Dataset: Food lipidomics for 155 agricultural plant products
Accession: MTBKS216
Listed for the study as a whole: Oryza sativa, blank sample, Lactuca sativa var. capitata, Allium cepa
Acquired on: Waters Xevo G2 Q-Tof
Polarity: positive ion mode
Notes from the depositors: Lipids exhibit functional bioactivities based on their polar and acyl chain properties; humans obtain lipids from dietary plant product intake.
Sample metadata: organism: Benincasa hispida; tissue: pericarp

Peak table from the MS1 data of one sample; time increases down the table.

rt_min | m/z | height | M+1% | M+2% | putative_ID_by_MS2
1.01 | 452.321 | 3.7e3 | 24 | - |
1.01 | 221.116 | 1.4e3 | - | - |
1.07 | 294.204 | 1.7e3 | 27 | - |
1.29 | 316.283 | 2.8e3 | - | - |
1.32 | 279.158 | 5.9e3 | - | - |
1.32 | 209.080 | 2.2e3 | - | - |
1.34 | 149.023 | 1.5e4 | 9 | - |
1.34 | 205.085 | 4.1e3 | 17 | - |
1.34 | 281.165 | 3.2e3 | 24 | - |
1.34 | 265.143 | 2.5e3 | 14 | - |
1.38 | 361.222 | 2.3e3 | - | - |
1.42 | 518.324 | 2.5e3 | - | - |
1.54 | 409.274 | 1.8e3 | - | - |
1.54 | 532.347 | 2.8e3 | 29 | - |
1.55 | 353.269 | 3.3e3 | - | - |
1.66 | 329.159 | 2.4e4 | 17 | - |
1.66 | 273.096 | 7.3e3 | 14 | - |
1.66 | 425.214 | 5.6e3 | 28 | - |
1.66 | 448.291 | 2.8e3 | 30 | - |
1.66 | 434.276 | 2.5e3 | 29 | - |
1.66 | 269.139 | 2.1e3 | - | - |
1.66 | 157.015 | 1.6e3 | - | - |
1.68 | 403.231 | 4.8e4 | 25 | 5 |
1.68 | 361.222 | 5.8e3 | 15 | 7 |
1.68 | 217.035 | 3.9e3 | - | - |
1.68 | 213.075 | 3.2e3 | 8 | - |
1.69 | 462.306 | 3.7e3 | 29 | - |
1.72 | 520.339 | 3.2e3 | 30 | - |
1.80 | 274.157 | 1.8e3 | - | - |
1.83 | 487.297 | 7.3e3 | 24 | 7 |
1.83 | 546.366 | 3.2e3 | 47 | 13 |
1.84 | 504.323 | 1.5e4 | 35 | 5 |
1.84 | 545.358 | 2.8e3 | - | - |
1.84 | 359.277 | 2.6e3 | 16 | - |
1.84 | 532.353 | 2.1e3 | 38 | - |
1.84 | 518.339 | 1.6e3 | - | - |
1.85 | 228.232 | 6.8e3 | 21 | - |
1.85 | 545.350 | 3.3e3 | - | - |
1.93 | 496.339 | 4.6e3 | 28 | - |
1.95 | 454.295 | 2.3e3 | - | - |
1.98 | 385.298 | 2.0e3 | 24 | - |
2.00 | 393.277 | 2.0e3 | - | - |
2.02 | 375.268 | 2.4e3 | 27 | - |
2.06 | 619.431 | 2.2e3 | 22 | - |
2.07 | 618.427 | 2.5e3 | - | - |
2.12 | 170.135 | 1.4e3 | - | - |
2.13 | 1029.321 | 1.8e3 | - | - |
2.13 | 1029.069 | 1.5e3 | 94 | - |
2.13 | 1029.565 | 1.6e3 | - | - |
2.15 | 358.366 | 1.5e3 | 22 | - |
2.18 | 840.545 | 1.5e3 | - | - |
2.18 | 566.379 | 1.9e5 | 33 | 7 |
2.18 | 383.315 | 6.7e3 | 34 | 5 |
2.18 | 856.538 | 1.4e3 | - | - |
2.19 | 512.339 | 1.4e3 | 27 | - |
2.20 | 629.256 | 1.9e3 | - | - |
2.20 | 630.254 | 1.7e3 | - | - |
2.20 | 628.256 | 1.5e3 | - | - |
2.32 | 315.253 | 4.3e4 | 20 | 3 |
2.32 | 259.192 | 3.3e3 | - | - |
2.32 | 241.180 | 3.2e3 | - | - |
2.36 | 387.309 | 5.8e3 | 22 | - |
2.36 | 405.320 | 1.9e3 | 32 | - |
2.38 | 453.319 | 1.6e3 | - | - |
2.40 | 256.263 | 2.4e4 | 17 | - |
2.41 | 738.482 | 1.8e3 | - | - |
2.45 | 431.337 | 8.0e3 | - | - |
2.45 | 476.393 | 1.4e3 | - | - |
2.46 | 413.325 | 2.7e4 | 28 | 4 |
2.46 | 453.316 | 9.4e3 | 30 | - |
2.46 | 448.361 | 8.0e3 | - | - |
2.46 | 490.410 | 2.6e3 | 43 | - |
2.46 | 462.376 | 2.5e3 | - | - |
2.52 | 601.420 | 4.9e4 | 35 | 9 |
2.52 | 583.413 | 1.2e4 | 43 | 14 |
2.52 | 565.403 | 3.7e3 | - | - |
2.52 | 181.122 | 1.5e3 | - | - |
2.52 | 282.279 | 1.4e3 | - | - |
2.55 | 599.406 | 1.9e3 | - | - |
2.56 | 1158.337 | 3.1e3 | - | - |
2.56 | 1158.003 | 3.1e3 | 28 | - |
2.56 | 1158.668 | 1.9e3 | - | - |
2.56 | 567.411 | 1.3e3 | - | - |
2.58 | 600.415 | 6.3e4 | - | - |
2.60 | 599.413 | 2.3e3 | - | - |
2.60 | 308.294 | 1.6e3 | - | - |
2.68 | 282.221 | 2.2e4 | 16 | - |
2.68 | 607.287 | 4.2e3 | 61 | 9 |
2.73 | 601.421 | 7.1e4 | 40 | 9 | C40H57O4+
2.73 | 228.196 | 2.3e3 | - | - |
2.73 | 986.611 | 2.2e3 | 62 | 26 |
2.81 | 284.295 | 3.7e4 | 21 | - |
2.81 | 455.337 | 1.5e3 | - | - |
2.83 | 441.372 | 2.5e3 | - | - |
2.87 | 585.426 | 2.6e3 | 22 | - |
2.87 | 228.197 | 2.2e3 | - | - |
2.91 | 310.312 | 2.4e3 | 21 | - |
2.93 | 425.380 | 3.7e3 | 29 | - |
2.95 | 443.381 | 1.5e3 | - | - |
2.96 | 427.355 | 5.1e3 | 31 | - |
2.96 | 825.551 | 4.7e3 | 34 | - |
2.97 | 829.500 | 2.6e3 | 57 | - |
2.98 | 824.547 | 8.9e3 | - | - |
2.98 | 774.510 | 1.9e3 | - | - |
2.98 | 808.553 | 5.7e3 | 38 | 13 |
2.98 | 812.542 | 2.7e3 | - | - |
2.99 | 611.464 | 4.2e3 | 39 | - |
2.99 | 806.540 | 3.8e3 | 49 | - |
2.99 | 379.261 | 1.3e3 | 21 | - |
2.99 | 813.515 | 4.9e3 | 50 | - |
2.99 | 773.516 | 4.2e3 | 56 | - |
2.99 | 583.411 | 2.0e3 | - | - |
2.99 | 811.491 | 2.1e3 | - | - |
2.99 | 796.542 | 1.7e3 | - | - |
3.01 | 429.370 | 2.8e3 | 31 | - |
3.05 | 600.414 | 3.3e4 | - | - |
3.05 | 601.420 | 2.4e4 | 31 | 6 |
3.09 | 583.405 | 2.3e3 | - | - |
3.13 | 391.283 | 6.7e4 | 28 | 5 |
3.13 | 149.024 | 1.6e4 | 11 | - |
3.13 | 279.159 | 9.2e3 | 14 | - |
3.13 | 167.034 | 8.8e3 | 8 | - |
3.13 | 450.354 | 5.1e3 | - | - |
3.13 | 209.081 | 2.8e3 | - | - |
3.13 | 436.339 | 2.1e3 | - | - |
3.16 | 585.426 | 3.9e4 | 37 | 7 |
3.16 | 584.420 | 3.0e4 | - | - |
3.16 | 567.417 | 1.8e4 | 39 | - |
3.16 | 181.123 | 2.4e3 | - | - |
3.18 | 826.576 | 2.0e3 | 43 | - |
3.18 | 592.461 | 1.6e3 | - | - |
3.18 | 597.412 | 1.5e3 | - | - |
3.20 | 371.314 | 4.0e3 | - | - |
3.22 | 580.456 | 1.0e4 | - | - |
3.22 | 856.517 | 9.1e3 | 48 | 14 |
3.22 | 383.366 | 6.0e3 | - | - |
3.22 | 563.427 | 5.2e3 | - | - |
3.22 | 808.546 | 1.4e3 | 77 | - |
3.24 | 872.526 | 1.0e4 | 47 | 9 |
3.24 | 855.500 | 5.0e3 | - | - |
3.24 | 784.551 | 1.5e3 | - | - |
3.27 | 312.325 | 9.8e3 | - | - |
3.27 | 255.211 | 5.1e3 | 15 | - |
3.27 | 583.418 | 1.6e3 | - | - |
3.29 | 592.455 | 4.3e4 | 42 | - |
3.29 | 575.429 | 2.2e4 | 43 | - |
3.29 | 395.366 | 1.5e4 | 36 | - |
3.29 | 1166.884 | 3.8e3 | 80 | - |
3.29 | 597.412 | 3.5e3 | 33 | - |
3.29 | 1171.835 | 2.6e3 | 85 | 48 |
3.29 | 828.582 | 2.3e3 | - | - |
3.29 | 273.220 | 2.3e3 | - | - |
3.29 | 790.560 | 1.6e3 | - | - |
3.29 | 413.374 | 1.4e3 | 30 | - |
3.33 | 738.503 | 5.0e3 | 41 | - |
3.34 | 832.519 | 6.1e3 | - | - |
3.34 | 339.344 | 3.8e3 | - | - |
3.34 | 599.428 | 3.4e3 | - | - |
3.37 | 594.471 | 5.8e4 | 38 | - | C35H64NO6+
3.37 | 577.444 | 2.9e4 | 36 | - |
3.37 | 397.382 | 2.7e4 | - | - |
3.37 | 338.341 | 2.7e4 | 22 | - |
3.37 | 1170.914 | 6.1e3 | - | - |
3.37 | 848.527 | 5.8e3 | - | - |
3.37 | 831.498 | 3.3e3 | - | - |
3.37 | 571.470 | 3.2e3 | 24 | - |
3.37 | 1175.869 | 3.0e3 | 68 | - |
3.37 | 587.434 | 1.3e3 | - | - |
3.40 | 857.515 | 1.1e4 | - | - |
3.40 | 597.487 | 8.1e3 | - | - |
3.40 | 860.548 | 3.3e3 | - | - |
3.45 | 549.412 | 1.6e3 | - | - |
3.47 | 953.563 | 1.3e4 | - | - |
3.47 | 419.316 | 3.4e3 | 26 | - |
3.47 | 808.520 | 1.4e3 | - | - |
3.49 | 551.422 | 1.5e5 | 45 | 10 |
3.49 | 568.426 | 6.7e4 | - | - |
3.49 | 569.430 | 4.1e4 | 31 | 5 |
3.49 | 740.522 | 4.1e3 | 43 | - |
3.49 | 533.413 | 2.9e3 | - | - |
3.49 | 459.363 | 2.2e3 | - | - |
3.49 | 175.146 | 1.5e3 | - | - |
3.52 | 834.533 | 3.7e4 | - | - |
3.52 | 724.488 | 3.2e4 | 45 | - | C40H71NO8P+
3.52 | 765.518 | 8.4e3 | 53 | - |
3.52 | 707.465 | 5.0e3 | 44 | - |
3.52 | 764.527 | 3.7e3 | - | - |
3.52 | 596.470 | 3.2e3 | - | - |
3.55 | 956.618 | 1.0e5 | - | - |
3.55 | 850.541 | 4.7e4 | - | - |
3.55 | 573.487 | 2.7e4 | - | - |
3.55 | 614.485 | 7.9e3 | - | - |
3.55 | 752.521 | 4.6e3 | 49 | - |
3.55 | 445.366 | 2.4e3 | - | - |
3.55 | 776.538 | 2.3e3 | - | - |
3.55 | 796.547 | 1.8e3 | - | - |
3.63 | 778.535 | 5.7e5 | 48 | - | C44H76NO8P [M+H]+
3.63 | 737.493 | 2.9e4 | - | - |
3.63 | 781.546 | 1.6e4 | - | - |
3.63 | 876.564 | 3.3e3 | - | - |
3.66 | 930.614 | 5.8e4 | 54 | 14 |
3.66 | 762.524 | 2.0e4 | - | - | PG 34:3, C40H73O10P [M+NH4]+
3.66 | 810.539 | 9.6e3 | - | - |
3.66 | 1487.017 | 8.5e3 | 93 | - |
3.66 | 700.495 | 4.5e3 | 30 | - |
3.69 | 726.505 | 6.4e4 | 42 | - |
3.69 | 766.542 | 1.9e4 | - | - |
3.69 | 767.537 | 1.6e4 | 42 | - |
3.69 | 597.486 | 1.0e4 | 43 | - |
3.69 | 758.493 | 3.3e3 | - | - |
3.73 | 956.629 | 3.5e5 | 57 | - |
3.73 | 551.423 | 3.3e4 | 40 | 10 |
3.73 | 575.501 | 3.1e4 | 42 | - |
3.73 | 568.426 | 2.8e4 | 49 | 10 |
3.73 | 616.496 | 6.0e3 | - | - |
3.73 | 710.479 | 2.1e3 | - | - |
3.73 | 1464.027 | 2.1e3 | - | - |
3.73 | 1463.004 | 1.6e3 | - | - |
3.76 | 754.536 | 9.9e4 | 49 | - |
3.76 | 431.379 | 3.2e3 | - | - |
3.80 | 792.559 | 1.1e6 | 48 | 14 |
3.80 | 716.557 | 3.0e4 | 19 | - |
3.80 | 712.489 | 1.3e4 | 41 | - |
3.80 | 335.257 | 1.1e4 | - | - |
3.80 | 595.472 | 6.7e3 | - | - |
3.80 | 776.540 | 5.4e3 | - | - |
3.80 | 1557.088 | 4.4e3 | - | - |
3.80 | 781.448 | 3.8e3 | - | - |
3.80 | 781.389 | 2.0e3 | - | - |
3.84 | 780.551 | 8.7e5 | 47 | - | C44H78NO8P [M+H]+
3.84 | 738.504 | 1.6e5 | 48 | - | PE 36:5, C41H72NO8P [M+H]+
3.84 | 702.505 | 5.2e4 | 44 | - | C38H73NO8P+
3.84 | 1465.027 | 2.6e4 | 83 | 44 |
3.84 | 764.543 | 2.2e4 | - | - |
3.84 | 573.487 | 1.4e4 | 49 | - |
3.84 | 784.563 | 5.1e3 | - | - |
3.84 | 700.486 | 4.2e3 | - | - |
3.84 | 427.377 | 4.1e3 | - | - |
3.84 | 741.513 | 3.6e3 | - | - |
3.84 | 1453.030 | 1.6e3 | - | - |
3.87 | 932.630 | 1.5e5 | - | - |
3.87 | 728.521 | 3.2e4 | 42 | - | PC 32:3, C40H74NO8P [M+H]+
3.87 | 934.637 | 2.9e4 | - | - |
3.87 | 599.501 | 5.2e3 | - | - |
3.87 | 711.495 | 4.6e3 | - | - |
3.87 | 1493.044 | 4.3e3 | - | - |
3.87 | 743.537 | 4.1e3 | - | - |
3.87 | 760.509 | 3.8e3 | 36 | - |
3.87 | 937.586 | 2.5e3 | - | - |
3.87 | 774.567 | 1.8e3 | - | - |
3.91 | 958.645 | 1.9e5 | 57 | 21 |
3.91 | 768.559 | 6.1e4 | 51 | 18 |
3.91 | 429.371 | 5.5e4 | 33 | - | C29H49O2+
3.91 | 730.535 | 1.8e4 | 37 | - |
3.91 | 688.490 | 3.8e3 | - | - |
3.91 | 806.564 | 2.8e3 | - | - |
3.94 | 1468.042 | 4.6e3 | - | - |
3.94 | 1442.033 | 3.8e3 | - | - |
3.94 | 445.366 | 3.4e3 | - | - |
3.94 | 756.385 | 2.1e3 | - | - |
3.98 | 756.551 | 9.2e5 | 47 | 12 | C42H78NO8P [M+H]+
3.98 | 1538.114 | 6.6e3 | - | - |
3.98 | 815.608 | 2.4e3 | - | - |
3.98 | 1467.054 | 2.2e3 | - | - |
3.98 | 1417.021 | 1.3e3 | - | - |
4.01 | 782.567 | 6.2e5 | 48 | 14 |
4.01 | 794.576 | 4.8e5 | 49 | 15 |
4.01 | 714.505 | 3.4e5 | 45 | - | PE 34:3, C39H72NO8P [M+H]+
4.01 | 615.497 | 5.3e4 | - | - |
4.01 | 1428.010 | 2.6e4 | - | - |
4.01 | 1491.051 | 2.4e4 | - | - |
4.01 | 1496.072 | 1.8e4 | 90 | 43 |
4.01 | 1400.998 | 7.9e3 | - | - |
4.01 | 1533.101 | 6.7e3 | - | - |
4.01 | 835.605 | 5.5e3 | - | - |
4.01 | 1560.114 | 4.9e3 | 44 | - |
4.01 | 1482.064 | 4.7e3 | - | - |
4.01 | 1456.036 | 4.6e3 | 28 | - |
4.01 | 1494.060 | 4.4e3 | 38 | - |
4.01 | 1464.040 | 4.2e3 | - | - |
4.01 | 1565.131 | 3.0e3 | - | - |
4.01 | 1506.074 | 3.0e3 | 35 | 17 |
4.01 | 908.628 | 2.8e3 | - | - |
4.01 | 337.273 | 2.6e3 | - | - |
4.01 | 1540.125 | 2.6e3 | - | - |
4.01 | 1519.087 | 2.4e3 | 46 | - |
4.05 | 740.521 | 1.6e5 | 46 | 12 | PE 36:4, C41H74NO8P [M+H]+
4.05 | 704.521 | 6.0e4 | 43 | 12 | C38H75NO8P+
4.05 | 766.556 | 2.9e4 | - | - |
4.05 | 577.517 | 2.5e4 | 32 | - |
4.05 | 1469.061 | 2.0e4 | 129 | 109 |
4.05 | 575.502 | 1.9e4 | 39 | - |
4.05 | 1443.044 | 1.3e4 | 76 | 44 |
4.05 | 687.496 | 1.3e4 | - | - |
4.05 | 744.551 | 1.0e4 | 65 | 18 |
4.05 | 750.533 | 6.7e3 | 29 | - |
4.05 | 880.592 | 4.7e3 | - | - |
4.05 | 840.617 | 3.8e3 | 51 | - |
4.05 | 1489.052 | 3.0e3 | - | - |
4.05 | 814.596 | 2.2e3 | - | - |
4.09 | 934.645 | 8.0e4 | 55 | - |
4.09 | 593.510 | 2.6e3 | - | - |
4.16 | 770.575 | 1.2e5 | 50 | 14 |
4.16 | 732.552 | 8.1e4 | 47 | 11 |
4.16 | 690.505 | 3.2e4 | 43 | - |
4.16 | 808.585 | 2.6e4 | 52 | 14 |
4.16 | 960.661 | 2.3e4 | - | - |
4.16 | 591.497 | 1.3e4 | - | - |
4.16 | 1540.147 | 4.2e3 | 76 | - |
4.16 | 1514.112 | 3.8e3 | 96 | - |
4.16 | 601.518 | 2.7e3 | 26 | - |
4.16 | 1446.059 | 2.7e3 | - | - |
4.16 | 1448.072 | 2.4e3 | - | - |
4.16 | 753.551 | 1.7e3 | - | - |
4.16 | 903.573 | 1.5e3 | - | - |
4.19 | 758.567 | 1.3e6 | 44 | 12 | C42H80NO8P [M+H]+
4.19 | 1516.134 | 2.2e4 | 90 | - |
4.19 | 816.620 | 1.0e4 | 40 | 13 |
4.19 | 762.572 | 6.0e3 | - | - |
4.19 | 729.528 | 1.8e3 | - | - |
4.23 | 716.521 | 6.0e5 | 45 | 12 |
4.23 | 797.596 | 1.3e5 | 31 | 6 |
4.23 | 1432.043 | 7.7e4 | 85 | 40 |
4.23 | 1474.087 | 4.7e4 | 94 | - |
4.23 | 617.513 | 2.6e4 | - | - |
4.23 | 1495.086 | 2.1e4 | - | - |
4.23 | 1497.079 | 9.7e3 | - | - |
4.23 | 986.679 | 5.2e3 | - | - |
4.23 | 619.524 | 3.3e3 | - | - |
4.23 | 337.275 | 3.1e3 | - | - |
4.23 | 599.501 | 3.0e3 | - | - |
4.23 | 837.618 | 2.5e3 | - | - |
4.23 | 801.552 | 1.9e3 | - | - |
4.26 | 1500.095 | 3.2e3 | 91 | - |
4.26 | 1542.138 | 2.1e3 | - | - |
4.26 | 1459.066 | 1.5e3 | - | - |
4.30 | 746.568 | 6.5e3 | 39 | - |
4.30 | 706.532 | 6.3e3 | 37 | - |
4.34 | 768.566 | 2.3e4 | - | - | C40H83NO10P+
4.34 | 751.543 | 1.4e4 | - | - |
4.34 | 748.579 | 8.9e3 | - | - |
4.34 | 937.660 | 3.1e3 | - | - |
4.34 | 923.513 | 1.7e3 | - | - |
4.37 | 784.579 | 1.7e5 | 51 | 14 |
4.37 | 430.376 | 7.4e4 | - | - |
4.37 | 742.533 | 4.5e4 | 46 | 15 | C41H76NO8P [M+H]+
4.37 | 429.370 | 4.5e4 | - | - |
4.37 | 409.379 | 6.0e3 | 30 | - |
4.37 | 445.366 | 4.0e3 | - | - |
4.37 | 427.386 | 2.8e3 | - | - |
4.37 | 219.210 | 1.5e3 | - | - |
4.41 | 772.583 | 6.8e4 | 47 | 12 | C43H83NO8P+
4.41 | 810.596 | 2.6e4 | 48 | 15 | PC 38:4, C46H84NO8P [M+H]+
4.41 | 730.532 | 1.2e4 | 39 | - |
4.41 | 734.562 | 6.1e3 | 43 | 8 |
4.41 | 551.422 | 2.8e3 | 46 | - |
4.41 | 489.430 | 1.4e3 | - | - |
4.41 | 391.283 | 1.4e3 | - | - |
4.41 | 779.540 | 1.3e3 | - | - |
4.47 | 798.602 | 3.0e4 | 44 | 13 |
4.47 | 962.672 | 1.8e4 | - | - |
4.47 | 718.533 | 1.7e4 | 46 | 10 |
4.47 | 569.427 | 2.4e3 | 24 | - |
4.47 | 839.632 | 2.2e3 | 84 | - |
4.47 | 619.518 | 1.7e3 | - | - |
4.52 | 907.518 | 2.3e5 | 73 | 41 |
4.52 | 761.584 | 1.8e4 | 40 | 10 |
4.52 | 906.510 | 5.8e3 | - | - |
4.52 | 607.512 | 4.3e3 | 17 | - |
4.52 | 570.436 | 1.7e3 | - | - |
4.52 | 568.428 | 1.7e3 | - | - |
4.58 | 632.522 | 9.3e4 | 47 | 10 | DG 36:5, C39H66O5 [M+NH4]+
4.58 | 615.497 | 8.5e3 | 22 | 4 |
4.58 | 674.565 | 7.8e3 | - | - |
4.58 | 824.621 | 6.4e3 | 48 | - |
4.58 | 646.538 | 3.9e3 | - | - |
4.58 | 803.564 | 2.0e3 | 56 | - |
4.61 | 658.559 | 2.4e3 | - | - |
4.63 | 744.551 | 3.4e4 | 46 | 11 |
4.68 | 786.597 | 2.0e5 | 51 | 15 | C44H85NO8P+
4.68 | 844.650 | 6.8e3 | 53 | - |
4.68 | 808.580 | 5.3e3 | 51 | - |
4.68 | 770.565 | 4.6e3 | - | - |
4.70 | 812.614 | 1.6e4 | 52 | - | PC 38:3, C46H86NO8P [M+H]+
4.70 | 537.533 | 1.5e4 | - | - |
4.70 | 582.506 | 1.4e3 | - | - |
4.72 | 684.577 | 5.2e3 | 41 | 10 |
4.72 | 814.600 | 2.5e3 | - | - |
4.76 | 776.614 | 2.0e4 | 49 | - |
4.81 | 608.522 | 1.6e5 | 43 | 10 |
4.81 | 816.654 | 2.7e4 | 49 | - | C46H90NO10+
4.81 | 591.496 | 2.0e4 | 42 | 11 |
4.81 | 650.567 | 1.1e4 | - | - |
4.81 | 622.538 | 5.6e3 | - | - |
4.81 | 573.487 | 4.4e3 | - | - |
4.81 | 313.273 | 3.5e3 | - | - |
4.85 | 634.538 | 7.6e4 | 42 | 13 |
4.85 | 649.547 | 3.2e3 | - | - |
4.85 | 678.569 | 2.0e3 | - | - |
4.85 | 337.273 | 1.8e3 | - | - |
